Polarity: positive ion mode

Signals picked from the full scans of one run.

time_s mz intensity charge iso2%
789 117.964 1.8e1 - -
789 138.984 1.4e1 - -
790 223.990 2.2e1 - -
790 363.310 9.1e0 - -
792 158.968 3.6e1 - -
792 546.410 1.0e1 - -
793 154.971 1.8e1 - -
794 144.983 1.1e1 - -
794 100.014 2.1e1 - -
794 102.098 8.7e0 - -
795 113.969 2.7e1 - -
795 124.965 9.1e0 - -
795 159.974 8.1e0 - -
795 143.963 4.8e1 - -
795 241.894 2.7e1 - -
796 184.991 5.0e1 - -
796 243.892 3.8e1 - -
796 113.016 2.7e1 - -
796 338.285 1.2e1 - -
796 101.073 1.9e1 - -
796 435.269 1.8e1 - -
796 125.971 9.8e0 - -
797 337.282 6.3e1 - -
797 284.926 1.9e1 - -
797 101.507 1.6e1 - -
797 263.244 1.6e1 - -
797 101.014 1.1e1 - -
797 244.894 1.0e1 - -
797 114.016 1.0e1 - -
798 185.991 9.1e0 - -
798 142.000 1.5e1 - -
799 341.382 1.4e1 - -
799 487.380 1.0e1 - -
800 158.963 2.8e1 - -
801 124.966 9.1e0 - -
801 117.966 1.7e1 - -
802 110.021 3.5e1 - -
802 140.999 3.4e1 - -
802 165.992 2.1e1 - -
802 341.376 1.2e1 - -
802 313.907 1.3e1 - -
803 186.982 3.0e1 - -
803 112.521 3.1e1 - -
804 337.287 5.1e1 - -
804 182.971 3.4e1 - -
804 223.991 2.3e1 - -
804 149.027 8.1e0 - -
805 115.971 3.1e1 - -
805 145.958 2.4e1 - -
805 417.254 1.9e1 - -
805 114.021 9.1e0 - -
806 243.894 4.2e1 - -
806 158.967 3.0e1 - -
807 137.965 1.0e1 - -
808 243.888 4.4e1 - -
809 101.509 1.5e1 - -
809 101.010 9.1e0 - -
810 156.996 1.5e1 - -
810 101.076 2.5e1 - -
811 182.971 3.7e1 - -
811 113.968 2.5e1 - -
811 115.967 3.7e1 - -
812 154.972 1.6e1 - -
812 140.998 4.5e1 - -
812 114.017 9.1e0 - -
813 100.015 1.6e1 - -
813 140.953 1.2e1 - -
813 117.960 1.2e1 - -
814 186.979 3.2e1 - -
814 443.335 1.7e1 - -
814 142.994 1.4e1 - -
814 244.886 1.1e1 - -
814 505.265 5.2e1 - -
814 110.020 2.9e1 - -
814 144.989 1.2e1 - -
814 578.231 1.0e1 - -
815 243.891 4.0e1 - -
815 241.896 2.6e1 - -
815 165.988 1.6e1 - -
815 138.980 1.1e1 - -
815 101.008 8.1e0 - -
816 639.144 1.5e1 - -
816 284.918 1.5e1 - -
816 117.962 1.1e1 - -
816 113.971 2.3e1 - -
816 685.128 1.2e1 - -
816 421.366 9.1e0 - -
817 991.565 8.1e0 - -
818 536.202 2.8e1 - -
818 291.614 2.1e1 - -
818 512.240 1.7e1 - -
818 1019.473 9.6e0 - -
818 580.223 1.9e1 - -
818 509.287 1.8e1 - -
818 125.970 1.3e1 - -
819 313.269 3.0e1 - -
819 511.744 1.0e1 - -
819 537.203 4.1e1 - -
819 539.711 1.3e1 - -
819 303.990 8.7e0 - -
819 514.321 8.1e0 - -
820 101.012 1.3e1 - -
820 149.026 1.0e1 - -
820 541.200 5.3e1 - -
820 271.097 4.2e1 - -
820 639.134 2.2e1 - -
820 1022.467 1.6e1 1 -
820 138.989 8.4e0 - -
821 965.562 6.2e1 - -
821 540.195 4.6e1 - -
821 186.980 2.9e1 - -
821 711.208 2.2e1 - -
821 100.012 1.7e1 - -
821 987.538 1.2e1 - -
821 291.617 1.7e1 - -
821 512.750 1.0e1 - -
822 141.002 3.7e1 - -
822 528.332 1.0e1 - -
822 684.149 8.1e0 - -
822 243.892 4.0e1 - -
822 862.637 1.2e1 - -
823 540.205 4.3e1 - -
823 304.985 2.7e1 - -
823 165.990 1.6e1 - -
824 112.519 3.9e1 - -
824 182.970 3.8e1 - -
824 556.461 1.3e1 - -
824 539.703 1.2e1 - -
824 102.125 8.7e0 - -
825 182.195 9.1e0 - -
827 128.952 1.3e1 - -
828 154.968 1.3e1 - -
828 117.968 1.0e1 - -
828 160.980 8.1e0 - -
828 536.189 8.1e0 - -
828 141.001 4.8e1 - -
829 223.994 2.3e1 - -
829 113.968 1.9e1 - -
829 101.075 1.5e1 - -
829 100.959 8.1e0 - -
830 241.891 2.4e1 - -
830 156.994 1.5e1 - -
830 536.526 9.1e0 - -
830 165.993 2.0e1 - -
830 101.014 1.5e1 - -
830 751.548 1.3e1 - -
831 158.972 1.8e1 - -
831 142.996 1.6e1 - -
831 117.963 1.5e1 - -
831 468.389 1.2e1 - -
832 100.015 2.5e1 - -
832 746.559 1.7e1 - -
832 422.399 1.2e1 - -
832 385.306 1.1e1 - -
832 336.316 9.1e0 - -
832 443.332 1.2e1 - -
832 707.514 9.0e0 - -
833 140.996 4.6e1 - -
833 284.922 2.7e1 - -
833 702.540 1.5e1 - -
833 182.970 4.2e1 - -
833 145.957 2.6e1 - -
833 512.429 1.0e1 - -
834 115.968 3.6e1 - -
834 101.075 2.0e1 - -
834 417.250 1.4e1 - -
835 186.981 3.9e1 - -
835 101.071 1.9e1 - -
835 117.970 1.5e1 - -
836 142.991 1.9e1 - -
836 394.357 9.0e0 - -
837 243.894 5.2e1 - -
837 241.890 2.4e1 - -
838 142.996 1.9e1 - -
838 639.167 9.1e0 - -
838 284.923 1.8e1 - -
839 145.959 3.0e1 - -
839 291.895 1.1e1 - -
839 153.966 9.4e0 - -
839 117.963 1.2e1 - -
839 522.504 9.1e0 - -
840 186.985 3.8e1 - -
840 112.522 3.4e1 - -
840 165.990 2.1e1 - -
840 862.673 8.1e0 - -
840 144.985 1.9e1 - -
841 101.070 1.9e1 - -
841 114.018 1.1e1 - -
841 179.000 8.1e0 - -
841 224.003 2.3e1 - -
842 835.631 1.1e1 - -
842 566.557 8.1e0 - -
842 795.547 1.5e1 - -
843 113.018 3.8e1 - -
843 117.967 1.6e1 - -
843 284.922 1.8e1 - -
843 101.507 1.4e1 - -
844 140.998 5.1e1 - -
844 142.991 1.3e1 - -
844 295.893 9.1e0 - -
